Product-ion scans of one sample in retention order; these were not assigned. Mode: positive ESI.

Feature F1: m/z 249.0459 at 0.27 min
84.0810; 102
101.0082; 353
113.0075; 123
119.0192; 709
120.0196; 64
121.0190; 85
128.0728; 100
129.0034; 659
130.0045; 72
131.0046; 74
131.0191; 114
133.0347; 57
137.0298; 207
142.0871; 89
143.0200; 663
144.0211; 55
145.0184; 109
147.0148; 999
148.0189; 97
149.0126; 125
155.0200; 123
156.9743; 107
159.0157; 92
161.0308; 633
162.0348; 69
163.0280; 79
165.0243; 102
169.1007; 97
173.0285; 195
174.9851; 302
186.1132; 81
189.0282; 86
193.1008; 57
202.9803; 133
232.1128; 56
247.1208; 51

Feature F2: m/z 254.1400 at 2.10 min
84.9592; 58
105.0697; 104
148.1112; 61
158.9285; 45
163.0285; 79
174.9842; 46
181.0391; 79
198.1099; 45
198.9319; 100
210.1119; 78
216.9416; 175
234.9529; 999
235.9529; 59
236.9516; 52

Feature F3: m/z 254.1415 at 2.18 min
84.0809; 97
105.0696; 90
130.0864; 43
148.1118; 119
163.0310; 60
175.1255; 45
176.9397; 44
181.0369; 55
198.1130; 125
198.9314; 63
216.9404; 171
234.9522; 999
235.9538; 116
236.9506; 126

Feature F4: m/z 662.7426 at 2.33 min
84.0472; 47
91.0390; 46
97.0290; 95
113.0243; 47
116.0677; 60
126.0557; 386
138.0548; 121
141.0200; 69
144.0656; 172
148.0408; 51
166.0518; 63
168.0658; 92
179.0409; 47
183.0272; 59
184.0608; 120
186.0774; 340
187.0813; 56
196.0613; 51
204.0860; 621
214.0716; 90
226.0735; 69
237.0870; 51
255.0943; 66
273.1125; 135
291.1180; 999
292.1255; 112
303.0672; 50
374.1521; 59
418.1869; 97
436.1931; 211
622.0320; 86

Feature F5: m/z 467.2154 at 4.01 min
86.0970; 22
110.0708; 79
120.0799; 21
136.0788; 22
156.0775; 153
231.0874; 24
267.1097; 19
325.0736; 27
329.1103; 22
342.1725; 19
343.0823; 25
359.1338; 18
375.1896; 20
376.1275; 26
385.0345; 23
387.0769; 32
415.0404; 56
433.0507; 23
448.2441; 19
451.0627; 18
452.1938; 37
464.2748; 25
465.1394; 21
465.2360; 32
465.2920; 42
467.2157; 999

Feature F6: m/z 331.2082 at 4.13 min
91.0545; 52
93.0700; 52
107.0492; 48
107.0855; 52
121.0670; 47
131.0871; 49
132.0796; 47
133.0670; 54
139.0776; 48
145.1022; 47
159.0959; 64
173.0922; 48
173.1338; 58
241.0988; 75
271.0614; 122
312.2536; 81
329.1948; 163
331.2098; 999

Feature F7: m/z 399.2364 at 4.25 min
84.0812; 120
120.0798; 109
121.1032; 54
163.0757; 89
193.1268; 91
257.0765; 56
269.1011; 59
344.2595; 126
361.2885; 60
379.2942; 95
397.2163; 85
397.2571; 232
399.2348; 999

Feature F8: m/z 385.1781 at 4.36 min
95.0853; 53
124.0777; 45
144.0818; 47
149.0617; 50
191.0745; 49
255.1104; 91
301.1574; 71
326.0827; 66
383.2715; 124
385.1784; 999

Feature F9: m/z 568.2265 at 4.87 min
355.2655; 69
393.2114; 105
411.2223; 395
412.2255; 97
429.2331; 392
430.2361; 116
447.2429; 441
448.2473; 120
465.2539; 177
466.2557; 52
491.1791; 91
509.1898; 201
510.1935; 50
527.2002; 999
528.2035; 305
529.1995; 85
545.2107; 482
546.2122; 151

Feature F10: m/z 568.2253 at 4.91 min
355.2640; 71
393.2104; 122
411.2211; 431
412.2251; 121
429.2327; 452
430.2364; 123
447.2433; 475
448.2473; 126
465.2525; 159
466.2587; 51
491.1783; 111
509.1884; 232
510.1909; 62
527.1999; 999
528.2040; 299
529.2014; 89
545.2095; 498
546.2129; 137
547.2104; 40

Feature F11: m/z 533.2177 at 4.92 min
142.9392; 999
160.9510; 41
355.2647; 79
413.2664; 125
415.2422; 126
417.2384; 196
418.2419; 54
435.2514; 155
436.2522; 65
483.2669; 60
531.3447; 53
533.2178; 193

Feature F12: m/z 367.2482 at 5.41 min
72.0812; 53
95.0854; 51
119.0866; 102
133.1005; 114
153.0940; 51
175.1499; 57
241.1868; 51
330.2855; 109
350.3044; 101
365.2299; 158
367.2485; 999

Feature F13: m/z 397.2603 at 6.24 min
147.1206; 83
175.1490; 49
195.1415; 65
215.1817; 47
357.2814; 116
394.2910; 56
395.2990; 71
397.2585; 999

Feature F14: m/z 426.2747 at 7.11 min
95.0848; 176
133.1035; 344
145.1030; 143
159.1224; 227
161.1365; 295
199.1521; 152
261.1054; 156
319.2000; 323
337.2094; 755
338.2068; 160
355.2198; 938
356.2243; 221
426.2755; 999

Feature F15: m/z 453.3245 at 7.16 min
115.0366; 167
116.0419; 24
149.1358; 30
173.1287; 24
337.2131; 27
355.2214; 25
361.2743; 43
453.3249; 999

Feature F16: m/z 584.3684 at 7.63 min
543.3410; 74
561.3560; 999
562.3580; 290
563.3492; 66
579.2905; 41
579.3633; 336
580.3698; 122

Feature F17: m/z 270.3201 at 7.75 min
71.0869; 108
83.0866; 62
85.1027; 222
135.1212; 50
270.3210; 999

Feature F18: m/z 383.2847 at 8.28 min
381.3395; 100
383.2845; 999

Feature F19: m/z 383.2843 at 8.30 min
129.0540; 57
363.3311; 35
381.3388; 69
383.2844; 999

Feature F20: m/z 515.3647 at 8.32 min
142.0290; 26
299.0710; 29
513.3585; 31
515.3654; 999

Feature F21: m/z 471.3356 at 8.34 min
187.0391; 157
468.5458; 26
469.3352; 51
471.3390; 999

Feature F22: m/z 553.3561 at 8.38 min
73.0485; 29
87.0456; 127
89.0615; 23
223.0700; 175
225.0494; 155
226.0509; 27
285.0191; 98
286.0208; 25
299.0660; 190
300.0646; 52
327.2086; 23
355.0792; 250
356.0743; 42
357.0699; 37
359.2144; 27
371.1081; 42
373.0873; 20
475.2910; 19
530.3577; 107
530.8527; 50
533.3562; 20
550.6399; 180
551.3644; 33
551.6442; 51
553.3571; 999

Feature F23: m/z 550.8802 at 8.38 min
87.0447; 911
205.1134; 267
223.0685; 720
225.0453; 586
240.9206; 223
281.0592; 237
285.0178; 598
286.0137; 252
299.0682; 937
300.0637; 229
355.0748; 999
480.2661; 290
530.3487; 917
530.8528; 316
547.4034; 243
548.3822; 325

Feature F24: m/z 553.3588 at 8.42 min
87.0459; 176
91.0574; 33
133.0863; 58
223.0688; 154
224.0670; 43
225.0490; 55
226.0476; 32
267.0020; 48
285.0199; 56
299.0665; 131
327.2027; 40
355.0739; 162
356.0801; 66
371.1119; 42
530.3539; 80
530.8565; 57
533.3511; 33
550.6397; 281
551.3710; 61
551.4114; 32
551.6432; 170
553.3582; 999

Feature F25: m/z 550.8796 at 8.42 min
87.0457; 999
222.9092; 251
223.0656; 336
225.0471; 712
285.0112; 353
299.0699; 366
355.0790; 808
530.3547; 287
547.3788; 409
548.3917; 405

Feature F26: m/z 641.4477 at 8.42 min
73.0303; 17
87.0485; 27
117.0924; 36
175.1371; 32
233.1810; 18
291.2279; 18
322.8776; 18
371.2537; 19
389.2590; 23
505.3354; 21
545.3787; 17
621.4267; 16
638.4079; 22
641.4481; 999

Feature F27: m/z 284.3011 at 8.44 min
74.0620; 38
88.0775; 44
102.0920; 73
284.3006; 999

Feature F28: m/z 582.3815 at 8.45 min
87.0461; 161
90.9791; 10
341.1969; 13
348.9060; 12
417.2513; 20
475.2908; 11
509.3504; 16
530.3521; 10
559.3772; 69
559.8771; 49
560.3850; 15
579.3648; 11
579.4221; 10
582.3797; 999

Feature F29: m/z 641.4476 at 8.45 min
115.0776; 18
117.0946; 47
133.0898; 29
175.1377; 32
233.1830; 27
255.1620; 18
311.3031; 19
389.2660; 28
447.3046; 27
460.8222; 17
621.4276; 20
639.4276; 21
641.4478; 999

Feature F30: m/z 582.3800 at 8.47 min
81.0324; 9
87.0466; 132
99.0820; 13
203.1334; 20
240.9188; 12
256.1697; 10
261.1728; 10
308.9141; 11
312.8864; 11
330.8965; 10
399.2590; 11
417.2498; 12
475.2997; 18
533.3502; 10
559.3789; 77
559.8784; 52
560.3802; 15
582.3793; 999

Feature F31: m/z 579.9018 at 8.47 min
87.0459; 999
88.0483; 72
117.0952; 90
145.0930; 56
158.9708; 58
200.1290; 69
203.1311; 242
341.1961; 75
359.2057; 58
399.2418; 63
400.8497; 68
418.2567; 58
533.3430; 89
559.3781; 372
559.8790; 190
560.3850; 74
577.3641; 110
577.4183; 137
578.4011; 96

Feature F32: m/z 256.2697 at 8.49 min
83.0862; 64
84.0827; 262
98.0977; 54
238.2570; 156
256.2707; 999

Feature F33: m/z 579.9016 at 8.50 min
87.0454; 999
117.0954; 158
203.1331; 278
240.9231; 200
261.1758; 166
341.1940; 132
545.3765; 126
559.3832; 364
559.8752; 323
576.4287; 226
577.4072; 165

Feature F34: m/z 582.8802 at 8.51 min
87.0452; 258
240.9246; 55
262.8727; 45
330.8978; 54
352.8432; 50
468.8334; 45
559.3773; 114
559.8798; 105
560.3897; 85
582.8806; 999

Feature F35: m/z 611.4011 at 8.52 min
87.0456; 186
145.0899; 14
200.9577; 19
203.1327; 40
283.2708; 11
299.0720; 12
311.3055; 10
341.1995; 18
359.2098; 22
417.2521; 14
457.2856; 10
475.2933; 14
479.2557; 13
588.3961; 58
588.9008; 50
589.3989; 24
591.3807; 12
609.3449; 12
611.4012; 999

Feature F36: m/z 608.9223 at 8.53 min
81.0326; 53
87.0455; 999
117.0920; 156
145.0897; 53
175.1372; 106
203.1311; 191
233.1792; 64
283.2727; 66
341.2108; 71
355.0759; 127
359.2108; 76
417.2567; 109
533.3436; 129
559.3717; 53
561.3792; 51
588.4016; 259
588.9020; 237
589.4089; 71
591.3771; 51
605.4466; 62
606.4333; 55
607.4210; 68

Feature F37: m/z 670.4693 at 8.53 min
87.0475; 36
117.0930; 39
175.1357; 31
233.1786; 27
291.2253; 18
313.2152; 21
331.2165; 19
371.2390; 18
389.2585; 16
447.3020; 29
505.3463; 19
621.4207; 16
667.4297; 17
670.4706; 999

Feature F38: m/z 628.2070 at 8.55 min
73.0487; 74
91.0594; 56
149.0480; 54
167.0599; 83
223.0686; 577
224.0693; 101
225.0485; 245
226.0498; 42
267.0029; 61
281.0581; 85
285.0162; 395
286.0161; 80
287.0144; 49
297.0893; 88
299.0688; 538
300.0686; 164
301.0664; 78
341.0275; 41
355.0778; 999
356.0779; 407
357.0757; 198
358.0752; 42
359.0365; 251
360.0366; 93
371.1085; 231
372.1093; 81
373.0956; 71
429.0983; 100

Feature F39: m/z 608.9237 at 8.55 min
81.0353; 49
87.0460; 999
88.0468; 62
117.0946; 48
145.0894; 51
175.1381; 107
203.1308; 162
223.0643; 63
261.1714; 57
285.0118; 66
341.2086; 45
355.0757; 118
356.0809; 69
359.0361; 76
359.2186; 68
417.2566; 95
475.2944; 52
533.3384; 63
573.3865; 44
588.3984; 290
588.9001; 307
589.4070; 44
591.3811; 81
605.4184; 49
606.4016; 45
607.3039; 168
607.4060; 55

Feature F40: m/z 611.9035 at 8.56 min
87.0460; 217
91.0603; 13
135.0090; 13
145.0910; 21
203.1319; 40
223.0688; 24
225.0498; 19
283.2599; 12
285.0195; 25
299.0682; 16
341.1991; 13
355.0796; 50
356.0751; 19
359.2177; 26
371.1075; 17
373.1035; 13
417.2599; 25
457.2864; 14
475.2980; 24
533.3398; 16
559.3755; 13
588.4036; 114
588.9020; 46
589.3971; 29
591.3871; 19
592.3795; 13
608.3271; 13
609.3059; 12
610.3690; 14
611.9040; 999

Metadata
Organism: Mus musculus
Acquired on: maXis
Preparation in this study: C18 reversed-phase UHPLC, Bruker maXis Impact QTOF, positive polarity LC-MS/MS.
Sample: method: C18 reversed-phase UHPLC, positive mode, maXis Impact
Study: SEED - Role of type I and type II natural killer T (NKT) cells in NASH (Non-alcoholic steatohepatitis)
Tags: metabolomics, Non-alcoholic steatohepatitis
